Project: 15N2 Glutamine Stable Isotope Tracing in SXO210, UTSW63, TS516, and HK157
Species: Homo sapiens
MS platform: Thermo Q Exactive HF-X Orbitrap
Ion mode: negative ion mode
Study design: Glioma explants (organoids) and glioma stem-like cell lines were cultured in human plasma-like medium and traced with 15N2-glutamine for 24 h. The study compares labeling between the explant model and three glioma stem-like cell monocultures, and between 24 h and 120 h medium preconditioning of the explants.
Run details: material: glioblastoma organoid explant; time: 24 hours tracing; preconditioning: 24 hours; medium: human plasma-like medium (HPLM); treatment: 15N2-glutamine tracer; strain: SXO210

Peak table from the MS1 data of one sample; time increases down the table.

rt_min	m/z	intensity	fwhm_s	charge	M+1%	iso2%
1.72	177.092	4.1e5	13	-	-	-
1.72	197.118	2.4e5	14	-	-	-
1.72	167.071	1.5e5	37	-	-	-
1.72	141.019	9.9e4	16	-	-	-
1.73	255.237	5.9e5	9	-	-	-
1.73	154.063	3.0e5	8	-	-	-
1.73	224.093	1.4e5	21	-	-	-
1.75	285.001	5.0e5	8	-	-	-
1.75	159.102	3.3e5	8	-	-	-
1.75	136.076	1.5e5	6	-	-	-
1.75	255.159	1.2e5	15	-	-	-
1.77	227.129	2.0e5	38	-	-	-
1.77	194.939	1.1e5	8	-	-	-
1.77	214.145	9.9e4	8	-	-	-
1.77	617.377	8.7e4	8	-	-	-
1.79	193.044	2.1e5	8	-	-	-
1.79	165.016	1.7e5	6	-	-	-
1.79	728.560	1.5e5	7	-	-	-
1.79	330.156	1.4e5	10	-	-	-
1.79	212.979	1.0e5	14	-	-	-
1.81	173.118	5.0e5	8	-	-	-
1.81	165.023	4.6e5	9	-	-	-
1.81	77.970	4.4e5	134	-	-	-
1.81	173.082	2.4e5	43	-	-	-
1.81	242.140	2.1e5	6	-	-	-
1.81	207.909	1.8e5	22	-	-	-
1.81	98.956	1.7e5	11	-	-	-
1.81	255.310	1.5e5	7	-	-	-
1.81	263.113	1.3e5	7	-	-	-
1.83	172.998	4.4e5	49	-	-	-
1.83	185.118	4.1e5	23	-	-	-
1.83	378.140	4.0e5	10	-	-	-
1.83	270.207	3.2e5	13	-	-	-
1.83	356.992	1.8e5	59	-	-	-
1.83	457.150	1.6e5	24	-	-	-
1.83	147.030	1.6e5	37	-	-	-
1.83	238.870	1.5e5	42	-	-	-
1.83	283.118	1.2e5	18	-	-	-
1.83	234.872	1.2e5	33	-	-	-
1.85	134.007	4.3e5	7	-	-	-
1.85	211.097	3.7e5	10	-	-	-
1.85	109.041	3.1e5	9	-	-	-
1.85	215.165	2.7e5	8	-	-	-
1.85	347.003	2.1e5	89	-	-	-
1.85	195.033	2.0e5	16	-	-	-
1.85	173.995	1.8e5	13	-	-	-
1.85	243.123	1.4e5	24	-	-	-
1.85	138.937	1.1e5	103	-	-	-
1.85	239.140	9.0e4	13	-	-	-
1.87	217.072	6.2e5	18	2	30	-
1.87	79.957	3.3e5	29	-	-	-
1.87	289.101	3.3e5	9	-	-	-
1.87	297.134	1.5e5	25	-	-	-
1.87	197.082	1.5e5	8	-	-	-
1.87	153.092	1.4e5	5	-	-	-
1.87	127.076	1.0e5	6	-	-	-
1.89	168.103	1.9e5	7	-	-	-
1.89	272.161	1.7e5	11	-	-	-
1.89	225.113	1.6e5	39	-	-	-
1.89	127.040	1.3e5	19	-	-	-
1.89	194.939	1.3e5	9	-	-	-
1.89	87.010	1.2e5	50	-	-	-
1.89	271.118	1.0e5	15	-	-	-
1.91	197.049	2.9e5	15	-	-	-
1.91	175.097	2.8e5	8	-	-	-
1.91	284.096	2.3e5	19	-	-	-
1.91	163.076	1.5e5	9	-	-	-
1.91	185.031	1.4e5	6	-	-	-
1.91	146.046	1.2e5	16	-	-	-
1.92	165.068	3.2e5	6	-	-	-
1.92	151.043	3.0e5	7	-	-	-
1.92	229.108	2.4e5	10	-	-	-
1.92	187.023	2.2e5	13	-	-	-
1.92	151.903	1.8e5	24	-	-	-
1.92	237.077	1.6e5	9	-	-	-
1.92	169.017	1.3e5	23	-	-	-
1.92	287.223	1.3e5	21	-	-	-
1.92	243.087	1.2e5	8	-	-	-
1.92	447.064	1.2e5	11	-	-	-
1.94	143.035	4.9e5	150	-	-	-
1.94	683.365	3.1e5	16	-	-	-
1.94	389.270	1.4e5	16	-	-	-
1.94	94.986	1.4e5	14	-	-	-
1.94	789.613	1.1e5	10	-	-	-
1.94	121.054	1.0e5	42	-	-	-
1.96	473.282	3.5e5	9	-	-	-
1.96	130.931	3.2e5	38	-	-	-
1.96	79.957	2.7e5	14	-	-	-
1.96	351.185	2.6e5	24	-	-	-
1.96	241.108	1.5e5	25	-	-	-
1.96	819.518	1.4e5	9	-	-	-
1.96	183.066	1.3e5	11	-	-	-
1.96	142.051	1.3e5	32	-	-	-
1.96	256.192	1.3e5	15	-	-	-
1.96	94.988	1.1e5	10	-	-	-
1.98	358.187	5.4e5	16	-	-	-
1.98	215.092	3.7e5	13	-	-	-
1.98	167.836	2.5e5	16	-	-	-
1.98	183.102	2.4e5	26	-	-	-
1.98	353.216	2.1e5	14	-	-	-
1.98	262.095	1.7e5	26	-	-	-
1.98	132.929	1.3e5	13	-	-	-
1.98	397.226	1.2e5	10	-	-	-
1.98	341.206	1.2e5	9	-	-	-
1.98	323.190	1.1e5	6	-	-	-
1.98	435.957	1.1e5	6	-	-	-
2.00	135.916	2.6e5	23	-	-	-
2.00	213.113	1.9e5	16	-	-	-
2.00	284.260	1.8e5	15	-	-	-
2.00	327.191	1.5e5	17	-	-	-
2.00	162.866	1.4e5	58	-	-	-
2.00	771.518	1.3e5	13	-	-	-
2.00	114.913	1.2e5	32	-	-	-
2.00	311.974	1.0e5	14	-	-	-
2.02	381.231	1.7e5	11	-	-	-
2.02	277.123	1.5e5	6	-	-	-
2.02	333.207	1.4e5	19	-	-	-
2.02	399.275	1.4e5	8	-	-	-
2.02	201.149	1.4e5	13	-	-	-
2.02	409.236	1.3e5	16	-	-	-
2.02	554.346	1.1e5	13	-	-	-
2.02	87.047	9.9e4	16	-	-	-
2.02	134.047	9.6e4	9	-	-	-
2.02	182.915	8.3e4	8	-	-	-
2.04	158.871	5.5e5	40	-	-	-
2.04	135.975	3.0e5	29	-	-	-
2.04	103.957	1.8e5	39	-	-	-
2.04	269.103	1.6e5	41	-	-	-
2.04	153.030	1.4e5	13	-	-	-
2.04	208.958	1.2e5	18	-	-	-
2.04	313.175	1.2e5	11	-	-	-
2.04	123.904	1.1e5	18	-	-	-
2.04	322.223	1.0e5	13	-	-	-
2.04	136.863	9.4e4	11	-	-	-
2.04	573.328	9.4e4	9	-	-	-
2.06	464.314	4.9e5	22	1	25	-
2.06	282.280	3.7e5	11	-	-	-
2.06	255.589	2.9e5	15	-	-	-
2.06	151.903	2.2e5	16	-	-	-
2.06	169.833	2.0e5	21	-	-	-
2.06	183.012	1.8e5	6	-	-	-
2.06	156.066	1.7e5	145	-	-	-
2.06	173.995	1.6e5	25	-	-	-
2.06	210.064	1.5e5	19	-	-	-
2.06	320.135	1.5e5	15	-	-	-
2.06	200.903	1.4e5	19	-	-	-
2.06	215.056	1.3e5	13	-	-	-
2.06	256.086	1.2e5	22	-	-	-
2.06	261.067	1.2e5	7	-	-	-
2.06	156.030	1.2e5	10	-	-	-
2.06	816.576	1.2e5	24	-	-	-
2.06	548.016	1.1e5	8	-	-	-
2.06	153.900	1.1e5	18	-	-	-
2.06	141.092	9.6e4	13	-	-	-
2.08	200.002	4.2e5	10	-	-	-
2.08	190.948	2.2e5	9	-	-	-
2.08	162.019	2.0e5	23	-	-	-
2.08	177.055	1.9e5	9	-	-	-
2.08	317.091	1.7e5	9	-	-	-
2.08	240.160	1.5e5	10	-	-	-
2.08	323.168	1.2e5	17	-	-	-
2.08	142.996	1.2e5	15	-	-	-
2.10	105.000	3.3e5	30	-	-	-
2.10	188.951	3.0e5	9	-	-	-
2.10	163.040	3.0e5	11	-	-	-
2.10	248.085	2.0e5	16	-	-	-
2.10	154.087	1.9e5	18	-	-	-
2.10	127.076	1.6e5	22	-	-	-
2.10	225.077	1.5e5	32	-	-	-
2.10	301.023	1.2e5	8	-	-	-
2.11	131.035	2.1e5	76	-	-	-
2.11	160.869	1.7e5	32	-	-	-
2.11	165.015	1.6e5	14	-	-	-
2.11	100.946	1.4e5	16	-	-	-
2.11	304.236	1.4e5	17	-	-	-
2.11	114.959	1.2e5	34	-	-	-
2.11	179.035	1.1e5	50	-	-	-
2.13	185.045	4.3e5	15	-	-	-
2.13	285.271	3.4e5	10	-	-	-
2.13	264.158	3.2e5	10	-	-	-
2.13	181.017	2.0e5	15	-	-	-
2.13	155.037	1.8e5	26	-	-	-
2.13	76.983	1.5e5	19	-	-	-
2.13	225.149	1.4e5	10	-	-	-
2.13	819.595	1.3e5	14	-	-	-
2.13	167.037	1.2e5	65	-	-	-
2.13	331.264	1.1e5	8	-	-	-
2.13	519.149	9.2e4	9	-	-	-
2.15	459.166	3.7e5	16	-	-	-
2.15	93.035	3.3e5	22	-	-	-
2.15	475.161	3.1e5	13	-	-	-
2.15	497.167	3.0e5	18	-	-	-
2.15	480.309	2.3e5	15	-	-	-
2.15	105.936	1.6e5	45	-	-	-
2.15	197.082	1.2e5	7	-	-	-
2.15	813.548	9.0e4	15	-	-	-
2.17	199.097	2.5e5	62	-	-	-
2.17	335.223	2.3e5	21	-	-	-
2.17	84.991	2.0e5	91	-	-	-
2.17	75.962	1.3e5	27	-	-	-
